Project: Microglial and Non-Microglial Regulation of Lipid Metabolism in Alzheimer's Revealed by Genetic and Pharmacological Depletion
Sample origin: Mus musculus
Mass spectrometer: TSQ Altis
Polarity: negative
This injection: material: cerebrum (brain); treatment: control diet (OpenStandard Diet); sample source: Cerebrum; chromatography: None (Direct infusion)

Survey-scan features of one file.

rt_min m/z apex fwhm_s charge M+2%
0.03 637.3 2.0e4 3 - -
0.04 915.0 1.7e4 6 - -
0.05 926.1 2.5e4 11 - -
0.05 780.9 1.7e4 4 - -
0.07 858.3 3.2e4 10 - -
0.07 969.0 2.3e4 6 - -
0.07 911.3 2.2e4 10 - -
0.07 991.6 2.0e4 3 - -
0.08 671.7 3.4e4 2 1 -
0.08 783.9 1.8e4 3 - -
0.08 959.2 1.6e4 3 - -
0.08 654.0 1.5e4 5 - -
0.08 717.3 1.4e4 5 - -
0.08 955.3 1.4e4 10 - -
0.09 637.9 3.0e4 6 - -
0.09 730.1 3.0e4 6 - -
0.09 691.7 2.2e4 5 - -
0.09 740.9 1.9e4 6 - -
0.09 904.2 1.4e4 6 - -
0.11 969.7 3.5e4 5 - -
0.11 738.5 3.1e4 6 - -
0.11 718.9 3.0e4 8 - -
0.11 734.0 2.9e4 6 - -
0.11 722.8 2.6e4 10 - -
0.11 657.5 2.1e4 4 - -
0.11 691.1 1.4e4 6 - -
0.11 802.7 1.3e4 3 - -
0.12 641.0 4.5e4 5 - -
0.12 602.4 3.4e4 14 - -
0.12 684.3 2.7e4 8 - -
0.12 975.4 2.3e4 8 - -
0.12 977.3 2.3e4 7 - -
0.12 604.7 2.2e4 7 - -
0.12 829.6 1.6e4 5 - -
0.13 796.0 2.8e4 2 - -
0.13 692.2 2.8e4 8 - -
0.13 620.1 1.9e4 4 - -
0.13 621.3 1.8e4 5 - -
0.15 819.0 3.4e4 7 - -
0.15 788.9 3.1e4 6 - -
0.15 949.2 2.8e4 4 - -
0.15 958.5 2.8e4 6 - -
0.15 719.8 1.6e4 5 - -
0.16 717.0 2.8e4 6 - -
0.16 971.0 2.7e4 6 - -
0.16 942.4 2.6e4 10 - -
0.16 974.7 2.4e4 10 1 -
0.16 741.4 2.4e4 8 - -
0.16 980.2 2.3e4 10 - -
0.16 655.7 2.3e4 6 - -
0.16 939.0 2.1e4 8 - -
0.16 800.6 1.9e4 7 - -
0.17 947.5 2.7e4 8 - -
0.17 771.2 2.7e4 3 - -
0.17 853.9 2.1e4 3 - -
0.17 954.0 1.4e4 6 - -
0.19 800.0 3.5e4 8 - -
0.19 605.9 3.2e4 5 - -
0.19 930.5 2.8e4 11 - -
0.20 763.6 3.5e4 5 - -
0.20 732.4 3.0e4 3 - -
0.20 867.4 3.0e4 5 - -
0.20 998.0 2.8e4 6 - -
0.20 649.3 2.7e4 7 - -
0.20 762.8 2.4e4 5 - -
0.20 994.6 2.4e4 2 - -
0.20 851.3 2.2e4 6 - -
0.20 973.2 2.2e4 8 - -
0.20 617.4 1.9e4 6 - -
0.21 771.5 7.0e4 3 - -
0.21 931.4 3.0e4 2 - -
0.21 623.7 3.0e4 4 - -
0.21 635.1 2.9e4 6 - -
0.21 954.5 2.8e4 13 - -
0.21 716.4 2.8e4 3 - -
0.21 698.2 2.3e4 5 - -
0.21 884.8 1.9e4 6 - -
0.23 844.1 5.0e4 14 - -
0.23 810.8 4.8e4 8 - -
0.23 775.7 4.6e4 11 - -
0.23 779.3 4.5e4 11 - -
0.23 699.9 3.5e4 9 - -
0.23 664.2 3.2e4 14 - -
0.23 825.9 3.2e4 6 - -
0.23 950.8 2.7e4 5 - -
0.23 989.6 2.3e4 9 - -
0.23 637.2 2.2e4 8 - -
0.24 768.9 6.2e4 10 - -
0.24 669.9 6.0e4 18 - -
0.24 756.8 5.2e4 7 1 -
0.24 672.2 5.2e4 6 - -
0.24 814.2 4.6e4 5 - -
0.24 962.2 4.2e4 12 - -
0.24 754.4 4.2e4 3 - -
0.24 677.7 4.2e4 5 - -
0.24 619.8 3.6e4 8 - -
0.24 868.9 3.5e4 6 - -
0.24 856.0 3.4e4 5 - -
0.24 996.5 3.1e4 5 - -
0.25 672.8 6.5e4 7 - -
0.25 746.9 5.3e4 10 - -
0.25 777.9 4.8e4 3 - -
0.25 719.4 4.3e4 26 - -
0.25 722.4 4.1e4 8 - -
0.25 735.5 3.9e4 7 - -
0.25 737.4 3.8e4 10 - -
0.25 891.5 3.1e4 18 - -
0.25 950.3 2.9e4 8 - -
0.25 929.1 2.8e4 5 - -
0.25 961.2 2.6e4 5 - -
0.25 984.1 2.6e4 7 - -
0.27 600.5 6.4e4 12 - -
0.27 628.0 5.7e4 19 - -
0.27 784.6 5.4e4 11 - -
0.27 781.4 5.1e4 5 - -
0.27 689.8 5.1e4 22 - -
0.27 787.5 5.0e4 5 - -
0.27 685.8 4.6e4 9 - -
0.27 706.4 4.6e4 5 - -
0.27 992.5 4.5e4 14 - -
0.27 650.3 4.5e4 5 - -
0.27 667.4 4.2e4 14 - -
0.27 733.9 3.4e4 6 - -
0.27 827.8 3.3e4 15 - -
0.27 936.5 2.9e4 14 1 -
0.27 977.6 2.8e4 13 - -
0.27 958.0 2.5e4 8 - -
0.28 724.1 7.7e4 7 1 -
0.28 741.7 7.0e4 4 - -
0.28 658.8 6.3e4 8 - -
0.28 883.0 5.8e4 13 - -
0.28 749.2 5.7e4 5 - -
0.28 674.7 5.7e4 11 1 -
0.28 655.3 5.0e4 6 - -
0.28 764.0 4.8e4 7 - -
0.28 951.6 4.1e4 4 - -
0.28 610.0 4.0e4 5 - -
0.28 615.5 3.8e4 6 - -
0.28 893.6 3.6e4 9 - -
0.28 604.2 3.3e4 10 - -
0.28 611.5 3.3e4 10 - -
0.28 937.2 3.2e4 7 - -
0.28 975.1 2.9e4 8 - -
0.28 985.9 2.7e4 11 - -
0.29 664.8 6.7e4 11 - -
0.29 711.4 6.2e4 10 - -
0.29 714.4 5.8e4 10 - -
0.29 781.9 5.7e4 12 - -
0.29 769.7 5.4e4 19 - -
0.29 653.6 5.3e4 12 1 -
0.29 636.9 5.1e4 19 - -
0.29 776.2 4.9e4 7 - -
0.29 639.5 4.6e4 11 - -
0.29 671.8 4.3e4 6 - -
0.29 979.4 4.3e4 7 - -
0.29 946.6 4.2e4 17 - -
0.29 739.2 3.9e4 8 - -
0.29 629.9 3.8e4 13 - -
0.29 970.4 3.8e4 10 - -
0.29 999.1 3.1e4 7 - -
0.29 992.0 3.0e4 12 - -
0.29 969.2 3.0e4 6 - -
0.29 905.2 2.8e4 7 - -
0.29 904.2 2.4e4 7 - -
0.31 718.6 7.5e4 12 - -
0.31 760.8 6.6e4 21 - -
0.31 798.0 6.3e4 10 - -
0.31 767.7 6.2e4 5 - -
0.31 689.3 5.9e4 21 - -
0.31 693.0 5.9e4 3 - -
0.31 663.8 5.5e4 21 - -
0.31 987.0 5.3e4 6 1 -
0.31 706.7 5.0e4 22 - -
0.31 782.4 4.7e4 26 - -
0.31 772.9 4.7e4 7 - -
0.31 967.5 4.7e4 5 - -
0.31 894.5 4.4e4 14 - -
0.31 827.0 4.0e4 8 - -
0.31 871.5 3.8e4 7 - -
0.31 759.0 3.6e4 10 - -
0.31 930.5 3.6e4 10 - -
0.31 921.2 3.4e4 9 - -
0.31 928.1 3.3e4 5 - -
0.31 899.4 3.3e4 14 - -
0.31 612.4 3.0e4 8 - -
0.32 632.8 5.9e4 14 - -
0.32 761.5 5.6e4 8 - -
0.32 731.5 5.6e4 14 - -
0.32 864.0 5.6e4 10 - -
0.32 625.8 5.5e4 11 - -
0.32 659.8 5.5e4 5 - -
0.32 629.6 5.4e4 18 - -
0.32 614.9 5.2e4 9 - -
0.32 707.3 5.2e4 10 - -
0.32 865.4 5.1e4 6 - -
0.32 799.6 5.1e4 9 - -
0.32 883.9 4.8e4 5 - -
0.32 780.0 4.8e4 14 - -
0.32 624.3 4.7e4 5 - -
0.32 763.2 4.7e4 6 - -
